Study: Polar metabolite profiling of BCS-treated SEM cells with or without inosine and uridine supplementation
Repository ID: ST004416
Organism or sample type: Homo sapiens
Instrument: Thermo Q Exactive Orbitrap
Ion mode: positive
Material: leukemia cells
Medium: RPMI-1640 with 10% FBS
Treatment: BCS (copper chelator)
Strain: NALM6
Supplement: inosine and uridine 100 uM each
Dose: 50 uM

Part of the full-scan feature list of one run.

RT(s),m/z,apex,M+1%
839,175.119,1.7e8,7
839,158.092,1.7e6,7
841,176.116,2.4e6,7
841,175.125,1.5e6,-
841,197.101,1.4e6,6
845,185.127,1.9e7,-
846,175.111,1.1e6,-
847,118.086,5.6e6,-
870,171.149,1.5e6,-
876,156.077,2.7e6,-
892,175.119,1.8e7,-
893,156.077,2.7e6,-
902,156.077,2.6e6,-
911,175.119,1.1e7,-
911,156.077,2.6e6,-
918,156.077,2.5e6,-
943,156.077,2.2e6,-
949,175.119,6.0e6,-
949,156.077,2.1e6,-
953,175.119,5.8e6,-
954,156.077,2.0e6,-
963,175.119,5.6e6,-
963,156.077,2.1e6,-
976,175.119,5.0e6,-
976,156.077,1.8e6,-
1012,165.087,3.4e6,5
1022,165.087,3.0e6,-
1022,175.119,3.0e6,-
